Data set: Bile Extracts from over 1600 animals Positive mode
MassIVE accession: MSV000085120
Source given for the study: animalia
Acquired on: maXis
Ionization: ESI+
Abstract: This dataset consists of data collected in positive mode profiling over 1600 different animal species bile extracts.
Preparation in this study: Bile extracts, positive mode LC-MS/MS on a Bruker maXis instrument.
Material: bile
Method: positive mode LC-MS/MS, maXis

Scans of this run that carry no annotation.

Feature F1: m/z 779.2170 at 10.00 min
134.9971 307
158.9649 362
174.9671 235
200.9526 881
216.9136 313
226.9491 999
227.0364 261
242.9528 235
270.9833 270
325.2118 204
327.2166 255
494.2908 365
577.5284 250
641.5081 436

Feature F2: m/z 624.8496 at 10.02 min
158.9661 243
216.9189 491
218.9201 72
226.9456 476
227.9560 95
393.9653 171
415.9632 112
475.9954 74
494.2914 69
540.0057 122
541.0217 67
558.0239 82
622.0218 999
623.0436 210

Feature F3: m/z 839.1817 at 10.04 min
158.9632 147
226.9507 999
227.9585 87
294.9383 118
299.0616 55
303.0224 41
357.0513 54
362.9292 366
419.2559 44
430.9131 122
494.3036 39
498.9038 48
703.4888 42
839.1801 819

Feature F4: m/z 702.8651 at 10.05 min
158.9623 165
184.0315 20
184.0722 246
216.9182 23
226.9517 999
230.9181 20
294.9397 44
314.9973 26
362.9220 75
430.9185 24
495.2763 51
496.1129 21

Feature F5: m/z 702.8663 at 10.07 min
158.9611 266
184.0451 57
184.0737 215
226.9504 999
227.9472 45
270.9816 21
294.9395 68
362.8814 30
362.9160 76
430.9055 45
494.2720 26
495.2665 36
495.2898 40

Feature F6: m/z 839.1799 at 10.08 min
158.9591 80
226.9514 999
227.9496 55
294.9305 72
299.0563 46
357.0674 60
359.0229 50
362.9303 243
363.9294 47
373.0847 57
430.8834 67
430.9188 198
494.2929 65
839.1765 977

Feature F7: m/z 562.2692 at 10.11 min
118.0257 37
134.9972 37
158.9464 36
158.9655 60
446.4312 35
493.8856 34
494.1855 55
494.2850 999
495.2832 266
559.4368 53
559.5071 140
559.5861 36
560.4776 36
560.5249 98

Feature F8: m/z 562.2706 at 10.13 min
135.0031 31
158.9584 48
218.9177 32
226.9536 67
264.2747 36
302.1849 35
494.1850 74
494.2856 999
495.2220 33
495.2968 236
496.2985 64
559.5195 110
560.3694 34
560.5052 46

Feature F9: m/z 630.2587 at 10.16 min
158.9653 149
218.9260 48
226.9465 214
366.8274 41
494.1434 45
494.2838 999
494.6568 38
495.1830 40
495.2842 362
496.2245 38
496.2775 82
599.5622 52
600.5341 37
628.5950 47

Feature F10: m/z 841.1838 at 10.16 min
135.0014 50
158.9627 147
200.9646 57
226.9499 999
294.9366 84
362.8867 80
362.9280 311
430.9076 126
494.2730 61
498.8895 45
602.5898 42
633.5578 57
839.0797 75
839.1788 314

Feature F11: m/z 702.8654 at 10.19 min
158.9641 265
184.0712 319
185.0752 25
226.9526 999
228.9555 55
294.9405 90
362.9287 55
494.2816 25
495.2590 33
632.4628 27
632.5524 202
633.4871 25
633.5690 141
634.5549 38

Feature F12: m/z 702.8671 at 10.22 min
158.9631 232
184.0734 307
216.9258 65
226.9508 999
227.9567 62
294.9381 37
362.9268 113
495.2894 51
496.2907 42
632.4979 50
632.5567 167
633.5035 35
633.5540 67
634.5638 25

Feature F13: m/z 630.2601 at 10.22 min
158.9621 107
176.0612 50
216.9222 39
218.9152 36
226.9521 121
295.2921 34
494.1590 39
494.1979 72
494.2825 999
495.1895 37
495.2335 55
495.2920 250
496.2864 117
630.2511 37

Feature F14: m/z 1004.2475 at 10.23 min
158.9646 109
226.9492 651
270.9751 81
327.2149 51
357.0714 46
360.0314 49
361.0146 59
362.9211 92
394.8820 52
430.9159 110
494.2910 106
566.8830 54
630.2662 47
1004.2465 999

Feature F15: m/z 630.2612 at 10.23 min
136.0426 36
158.9624 217
216.9281 28
218.9201 52
226.9494 172
294.9382 64
326.9409 28
426.9337 28
492.2816 28
494.1650 41
494.2810 999
495.2906 214
496.2933 63
598.5684 32

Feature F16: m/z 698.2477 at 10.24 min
158.9660 141
218.9240 59
226.9504 525
256.9528 37
362.9308 35
425.1870 36
493.0923 37
494.2072 79
494.2850 999
495.2933 273
630.2668 160
631.2007 35
632.5582 122
633.5522 92

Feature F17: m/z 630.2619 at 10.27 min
134.9998 42
158.9612 90
216.9229 49
226.9523 206
264.2798 33
270.9839 32
304.0103 30
346.9873 32
428.9029 37
494.2873 999
495.2892 319
497.3080 38
628.5714 39
630.2573 33

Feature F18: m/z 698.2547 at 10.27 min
158.9515 117
191.1466 60
200.9476 119
216.9259 63
226.9499 510
270.9755 51
311.2743 67
312.3124 76
362.9232 63
494.2757 999
495.2517 131
495.2900 364
630.2618 152
632.5676 201

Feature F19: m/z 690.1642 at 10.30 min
158.9632 85
167.0574 74
216.9246 95
225.0457 95
226.9512 195
239.0858 72
240.0952 92
241.0913 79
360.0272 107
361.0244 191
362.0271 118
431.0842 95
494.2938 105
690.1626 999

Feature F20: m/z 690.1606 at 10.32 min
158.9641 55
167.0556 80
216.9209 85
226.9494 104
239.0937 114
240.0933 54
241.0930 80
356.0650 57
359.0257 96
360.0281 85
361.0273 152
362.0266 60
494.2920 57
690.1608 999

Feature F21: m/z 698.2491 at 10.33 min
133.9154 61
158.9670 156
200.9426 97
226.9536 400
311.2979 62
362.9328 61
430.8942 65
494.1832 72
494.2858 999
495.2904 236
496.2833 72
630.2499 178
632.5569 191
696.6013 59

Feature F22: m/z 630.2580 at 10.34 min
135.0023 53
158.9631 124
186.9988 29
190.1554 29
200.9490 46
218.9078 60
219.9260 47
226.9503 156
289.1754 34
494.1891 93
494.2792 999
495.2858 262

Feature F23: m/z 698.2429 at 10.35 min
158.9590 191
216.9243 55
218.9155 58
226.9522 548
227.9536 77
494.2845 999
495.2862 218
497.2662 59
562.2565 66
630.2738 145
631.2693 59
632.5347 76
632.5734 119
633.5666 50

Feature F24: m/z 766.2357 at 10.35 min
135.0020 80
158.9619 219
184.0629 56
218.9178 123
226.9185 114
226.9501 892
362.9001 71
494.2863 999
495.2205 113
495.2874 347
562.2610 85
630.2458 117
632.5805 56
633.5778 62

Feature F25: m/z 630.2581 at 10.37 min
158.9637 124
201.1171 34
216.9151 31
218.9196 38
226.9475 267
276.1621 33
358.9653 36
430.9156 36
492.9754 31
494.1672 127
494.2870 999
495.2589 128
496.2819 81

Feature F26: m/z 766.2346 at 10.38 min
101.0675 55
135.0010 57
158.9673 127
200.9530 79
216.9218 176
218.9222 105
219.9070 55
226.9530 999
327.2176 55
362.9250 138
494.2852 897
495.2882 346
630.1768 62
630.2516 172

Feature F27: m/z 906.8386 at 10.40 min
158.9619 357
216.9182 187
226.8842 88
226.9460 999
294.9245 125
294.9433 150
362.9238 450
430.9079 489
494.2873 81
495.2926 259
498.9095 119
566.8859 108
631.2651 171
836.6777 155

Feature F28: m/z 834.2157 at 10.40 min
158.9608 139
200.9569 86
218.9229 65
226.9525 999
270.9806 97
294.9350 89
354.8660 57
362.9224 108
430.9084 124
494.2865 654
495.2878 170
630.2615 250
631.2644 96
832.6535 65

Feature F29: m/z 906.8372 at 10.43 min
158.9640 70
216.9184 101
226.9492 999
294.9351 120
298.0190 45
362.9197 210
430.9143 236
494.2780 45
495.2829 63
498.8955 107
836.6145 66
836.6622 87
837.6702 152
838.6779 71

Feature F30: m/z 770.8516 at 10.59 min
135.0066 20
158.9292 27
158.9605 134
159.9645 22
226.8858 22
226.9493 999
227.9500 27
294.9371 71
362.9202 101
364.9004 21
430.9078 75
494.2911 37
495.2785 66
496.2831 21

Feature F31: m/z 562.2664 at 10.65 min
158.9668 93
160.9732 24
226.9515 134
494.1838 38
494.2822 999
495.2874 232
496.2981 83
559.5142 61
560.4674 33

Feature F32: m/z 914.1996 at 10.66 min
158.0142 88
162.9966 122
176.0763 86
216.9231 70
226.9494 555
270.9761 118
299.0285 101
300.0570 98
354.8858 101
357.0658 96
359.0206 95
420.8936 91
494.2850 116
914.2000 999

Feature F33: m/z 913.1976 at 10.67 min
200.9562 112
218.9083 76
226.9504 328
270.9729 95
299.0602 155
301.0670 78
336.9252 88
355.0659 119
356.0620 109
360.0420 96
447.1021 72
494.2790 71
566.8845 98
913.1899 999

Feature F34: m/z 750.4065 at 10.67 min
135.0028 100
158.9677 162
200.9576 72
226.9493 230
270.9784 195
616.5073 71
616.5467 123
679.6036 88
709.3821 999
710.3248 142
710.3802 359
711.3851 569
712.3046 73
713.3811 71

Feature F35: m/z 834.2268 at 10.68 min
158.9676 120
200.9374 94
226.9519 999
270.9829 139
294.9450 181
362.9197 373
430.8910 138
430.9349 103
494.2099 125
494.2797 923
495.2903 324
562.2736 126
630.2496 328
631.2411 125

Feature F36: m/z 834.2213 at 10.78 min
135.0005 95
158.9620 227
226.9492 999
270.9449 74
294.9365 125
362.9246 158
430.8942 111
430.9230 93
494.2792 875
495.2680 270
562.2872 80
630.2097 79
630.2612 296
631.2709 117

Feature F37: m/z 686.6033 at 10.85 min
158.9653 42
176.0569 42
216.9237 46
226.9531 64
239.0898 27
317.1927 59
318.1830 30
345.1031 27
359.0176 35
494.2829 51
619.5370 72
620.4876 30
622.2382 29
686.6044 999

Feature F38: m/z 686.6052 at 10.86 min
158.9594 20
200.9490 23
226.9513 29
227.9130 20
300.8780 20
317.2002 26
349.2132 26
481.2514 29
494.2841 25
619.5193 60
620.5048 23
620.5437 25
684.6368 23
686.6035 999

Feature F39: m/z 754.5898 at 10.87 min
158.9616 38
176.0618 24
226.9458 43
494.2390 24
494.2789 43
619.5195 54
686.4036 27
686.4572 62
686.6036 999
687.6092 404
688.4517 23
688.5602 29
688.6064 126
711.3903 23

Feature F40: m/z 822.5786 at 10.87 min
158.9664 40
226.9513 58
461.1983 23
494.2825 33
685.4521 24
686.4064 31
686.6026 999
687.6049 593
688.5402 37
688.5985 89
688.6262 104
689.6064 33
692.6080 24
708.5843 28

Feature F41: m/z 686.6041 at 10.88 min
158.9628 23
224.0780 22
226.9604 31
317.2060 33
359.0216 26
417.0424 21
494.2825 27
495.2908 21
619.4609 32
619.5303 115
620.4209 20
620.5143 63
668.6242 24
686.6046 999

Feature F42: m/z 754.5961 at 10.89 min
114.1307 22
226.9498 24
452.3430 22
619.5319 125
620.5320 37
686.4213 27
686.4685 31
686.6030 999
687.4984 40
687.6088 491
688.6057 175
689.6140 27
708.5724 20

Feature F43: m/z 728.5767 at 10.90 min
494.2923 39
660.5899 999
661.4757 30
661.5940 441
662.5974 157
682.5565 37
683.5521 23
685.4473 77
686.4144 22
686.4476 27

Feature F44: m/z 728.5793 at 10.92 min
660.5894 999
661.5928 487
662.5965 129
663.5858 24
682.5740 34
685.4284 40

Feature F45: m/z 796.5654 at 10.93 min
660.4743 71
660.5887 999
661.5934 402
662.5986 108

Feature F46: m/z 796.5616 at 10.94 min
660.4105 29
660.5859 999
661.5900 372
662.4943 25
662.5958 121

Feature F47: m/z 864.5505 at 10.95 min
158.9626 946
226.9087 113
226.9477 999
227.9561 47
228.9527 29
494.2938 25
542.4589 22
660.3651 26
660.4283 33
660.5891 253
661.5917 108
662.4850 26
662.5828 73
727.4740 21

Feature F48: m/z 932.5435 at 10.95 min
158.9618 321
226.9484 999
227.9554 28
294.9377 61
660.5820 130
661.6054 52
662.5933 23
868.6817 21

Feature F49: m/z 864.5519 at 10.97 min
156.9798 23
158.9629 999
159.9661 60
226.8871 57
226.9493 767
494.2834 52
495.2695 24
660.4491 25
660.5916 235
661.5009 44
661.5911 112
662.5812 27
728.4962 20

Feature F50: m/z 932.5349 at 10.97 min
158.9628 306
226.9495 999
227.9559 40
294.9383 56
660.5834 135
661.5891 55
868.6736 20

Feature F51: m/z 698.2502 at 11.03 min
158.9648 105
226.9517 382
286.9896 45
358.9541 48
362.9289 72
425.9692 46
494.1232 66
494.2895 999
495.2232 58
495.2908 182
496.3048 77
585.9664 46
630.2657 100
696.5944 52

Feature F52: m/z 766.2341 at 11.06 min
158.9594 42
226.9509 364
301.0666 39
494.2005 40
494.2857 565
495.2219 49
495.2552 40
495.2961 119
630.2543 85
763.0237 50
763.1773 846
764.0804 132
764.1741 999
764.2887 47

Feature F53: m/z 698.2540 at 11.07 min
135.0095 40
158.9615 118
176.0677 57
226.9489 253
325.0088 40
494.1611 41
494.1956 82
494.2854 999
495.2775 321
496.2890 47
563.1998 52
630.2433 92
631.2383 56

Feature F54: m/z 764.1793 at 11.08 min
167.0554 63
225.0404 44
226.9493 60
299.0605 139
300.0653 105
301.0590 118
302.0606 46
359.0205 75
360.0251 82
361.0242 81
362.0222 45
494.2818 204
495.2851 54
764.1794 999

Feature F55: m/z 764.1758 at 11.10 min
167.0531 124
226.9512 69
239.0914 76
240.0961 65
241.0927 63
299.0591 168
300.0618 131
301.0641 140
359.0233 69
360.0262 66
361.0178 91
417.0302 68
494.2816 259
764.1744 999

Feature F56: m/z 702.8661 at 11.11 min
158.9623 219
184.0738 119
226.9498 999
227.9549 26
294.9456 47
362.8981 52
362.9261 77
430.8927 28
495.2868 43
496.2723 38

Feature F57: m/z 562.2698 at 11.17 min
134.9997 35
158.9571 44
226.9574 50
317.1522 28
327.2189 37
494.1151 34
494.1727 70
494.2075 134
494.2838 999
495.2127 24
495.2861 279
496.2346 31
496.2890 67
559.5209 38

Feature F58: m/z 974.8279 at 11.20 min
158.9669 106
226.9498 999
227.9607 57
294.9323 147
362.9245 331
363.9305 58
430.9106 328
494.2922 54
495.2861 75
498.8999 93
566.8807 85
630.2413 71
631.2537 105
634.8745 54

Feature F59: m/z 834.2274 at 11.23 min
158.9613 170
226.9497 999
294.9416 156
362.9232 401
430.9104 257
494.1809 122
494.2278 143
494.2836 797
495.2907 447
498.8901 108
630.2516 383
631.2339 119
631.2653 129
765.1706 143

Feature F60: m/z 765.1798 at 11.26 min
158.9662 87
167.0547 101
184.0681 76
218.9172 65
226.9450 186
270.9792 113
362.9237 67
494.2148 109
494.2858 999
495.2851 378
630.2575 170
631.2487 90
763.1797 348
765.1799 240

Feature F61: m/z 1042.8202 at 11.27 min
158.9698 71
200.9541 71
226.9498 999
270.9641 87
294.9402 225
362.8768 77
362.9250 474
430.9083 515
494.2920 144
498.9033 232
566.8839 118
632.2563 93
634.8729 113
702.8890 116

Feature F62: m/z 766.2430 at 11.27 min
158.9663 270
218.9228 75
226.9495 819
270.9750 81
294.9397 65
362.9245 121
494.2850 999
495.2807 204
630.2365 101
630.2667 140
631.2638 79
763.0869 76
763.1803 196
764.1629 209

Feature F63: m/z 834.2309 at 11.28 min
158.9611 205
218.9194 80
226.9500 999
227.9589 72
294.9482 86
362.9302 198
430.9230 228
494.1988 86
494.2854 588
495.2453 83
495.2896 149
562.2832 76
630.2643 302
631.2613 102

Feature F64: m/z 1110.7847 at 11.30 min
158.9577 110
226.9485 999
294.9393 160
362.9268 690
430.8551 86
430.9053 593
494.2938 105
498.9069 290
566.8851 212
630.2599 142
631.2649 123
634.8163 103
634.8500 152
634.8824 114

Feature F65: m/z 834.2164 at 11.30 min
158.9643 160
225.0478 37
226.9512 999
270.9734 74
294.9388 99
315.0161 37
356.0403 37
362.9170 283
430.9070 114
494.2718 460
495.2921 289
562.2741 78
630.2622 245
631.2599 49

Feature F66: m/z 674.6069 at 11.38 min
135.0006 102
158.9520 29
200.9511 256
201.9587 40
218.9527 29
226.9472 52
270.9868 32
336.9309 50
377.2774 37
494.2926 36
671.6295 29
674.6038 999

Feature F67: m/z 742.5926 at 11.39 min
134.9970 43
200.9505 102
226.9369 32
268.9491 33
270.9790 91
472.9107 38
494.2789 50
495.2956 26
674.4643 75
674.6085 999
675.6080 482
676.4675 31
676.6038 178
697.5729 26

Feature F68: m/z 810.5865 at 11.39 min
135.0031 28
158.9669 28
200.9532 79
226.9217 32
226.9504 128
270.9823 68
336.9255 30
674.4045 37
674.4459 39
674.4975 71
674.6061 999
675.5234 51
675.6061 523
676.6168 122

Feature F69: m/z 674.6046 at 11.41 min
135.0028 23
158.9526 21
200.9501 77
226.9496 14
234.9331 21
270.0012 23
304.8640 14
336.9395 34
399.1500 13
494.2813 13
671.5360 16
672.6157 17
674.6064 999

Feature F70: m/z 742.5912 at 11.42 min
200.9457 42
226.9503 24
270.9766 38
674.4623 36
674.6069 999
675.4733 47
675.6076 416
676.6126 137
677.6136 25
696.5895 23

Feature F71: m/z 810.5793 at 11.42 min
135.0017 39
200.9515 33
226.9499 35
270.9639 30
336.9010 24
336.9267 46
674.4276 24
674.6033 999
675.4819 49
675.6096 487
676.6262 120
677.5979 26

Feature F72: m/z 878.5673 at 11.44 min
158.9645 999
162.0492 27
167.0522 23
200.9553 52
226.9499 951
227.9609 32
270.9744 63
379.9227 23
674.5212 48
674.6038 197
675.5436 40
675.6057 119
676.5849 48
707.6320 28

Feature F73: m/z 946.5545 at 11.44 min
158.9632 355
200.9528 24
226.9495 999
227.9565 53
228.9472 29
294.9364 162
336.9282 20
494.2762 44
674.6022 137
675.6168 83
676.6070 24

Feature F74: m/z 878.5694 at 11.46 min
135.0010 35
158.9635 905
159.9667 74
226.9500 999
227.9560 33
269.9838 50
270.9750 42
472.9783 37
494.2806 37
674.4589 38
674.5076 53
674.6070 308
675.6139 157
676.5438 41

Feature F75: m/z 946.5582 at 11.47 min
158.9621 254
226.9510 999
227.9568 29
270.9847 24
294.8928 20
294.9342 71
674.6093 107
675.6022 42

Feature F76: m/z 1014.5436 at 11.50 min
158.9641 179
226.8685 22
226.9514 999
227.9528 45
294.9406 112
336.9316 30
362.9276 53
674.5750 40
674.6113 49
676.6236 20

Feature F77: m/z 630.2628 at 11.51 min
158.9567 54
226.9468 204
264.2690 60
494.1524 56
494.2820 999
495.2825 314
496.2904 107
565.2762 35
630.2563 48

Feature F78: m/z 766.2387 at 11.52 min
134.9951 69
158.9659 79
184.0624 76
226.9533 541
243.9377 72
264.2613 59
270.9850 69
294.9370 77
362.9225 60
430.9206 69
494.2842 999
495.2943 191
496.2949 69
630.2734 135

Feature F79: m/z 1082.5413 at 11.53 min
135.0006 28
158.9616 99
226.9512 999
227.9540 26
228.9474 21
294.8837 24
294.9381 158
336.9156 20
362.9259 217
430.9225 72
542.9262 29
610.9006 20
675.5972 49

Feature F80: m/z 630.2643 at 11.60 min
135.0069 47
158.9639 54
162.0327 27
226.9506 180
264.2682 35
270.9772 37
494.2854 999
495.2896 322
496.2981 32
630.2580 41

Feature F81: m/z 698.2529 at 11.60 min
158.9609 160
226.9505 446
270.8903 46
270.9505 49
270.9809 50
359.0297 46
486.8723 45
493.2700 54
494.1716 47
494.2859 999
495.2261 68
495.2922 256
630.2680 68
631.2560 70

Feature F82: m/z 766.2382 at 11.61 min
135.0011 83
158.9649 151
226.9515 646
270.9804 91
294.9387 63
362.9263 87
494.1707 61
494.2096 153
494.2912 999
495.2853 261
496.2856 61
562.2683 70
630.2643 133
700.6274 51

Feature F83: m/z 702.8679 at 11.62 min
158.9644 227
184.0786 62
226.9511 999
227.9569 41
294.9363 47
362.9222 116
495.2909 66
496.3011 30

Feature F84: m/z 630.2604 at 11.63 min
134.9984 40
158.9431 33
158.9646 71
162.0451 36
226.9509 248
264.2663 40
270.9669 36
289.0039 31
492.2397 41
494.2851 999
495.2241 51
495.2965 224
496.3051 63
497.2958 34

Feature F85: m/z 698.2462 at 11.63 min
134.0200 45
158.9568 138
176.0454 46
222.9807 71
226.9509 496
270.9895 50
287.9303 43
294.9383 64
428.9699 43
494.1841 67
494.2876 999
495.2917 289
496.3026 78
630.2593 168

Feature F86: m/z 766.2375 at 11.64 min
134.9994 44
158.9615 176
226.9489 643
270.9888 49
292.9653 46
362.9276 94
494.1559 54
494.2881 999
495.2791 194
496.2765 65
562.2795 57
563.2587 49
630.2372 95
630.3247 45

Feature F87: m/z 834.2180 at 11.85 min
158.9577 120
226.8765 49
226.9496 999
270.9717 96
294.9411 68
355.9371 48
362.9304 214
430.9102 200
494.2115 89
494.2827 519
495.2032 47
495.2750 225
630.2562 332
631.2529 90

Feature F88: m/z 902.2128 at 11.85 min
134.9979 84
158.9659 226
200.9315 83
226.9487 999
270.9726 102
294.9347 243
362.9289 371
430.9128 190
494.2867 607
495.2686 162
495.3116 102
630.1622 109
630.2621 178
631.2568 118

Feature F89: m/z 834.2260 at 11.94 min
158.9640 132
176.0646 57
226.9497 999
270.9788 96
294.9357 138
362.9224 177
430.9102 125
491.9219 61
494.2865 541
495.2876 224
496.2924 153
566.8864 59
630.2536 233
631.2622 107

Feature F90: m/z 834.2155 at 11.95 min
158.9500 73
226.9026 58
226.9507 999
270.9812 51
294.9384 102
362.9207 244
430.9089 225
494.2829 544
495.2733 148
496.2996 39
562.2832 57
630.1989 69
630.2647 225
631.2633 91

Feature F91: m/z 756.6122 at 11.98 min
146.9604 43
158.9609 114
216.9281 57
226.9489 212
280.9900 42
299.0347 43
494.2991 47
688.6177 999
689.6185 469
690.5070 51
690.6041 132
690.6452 147
691.6348 64
710.5929 52
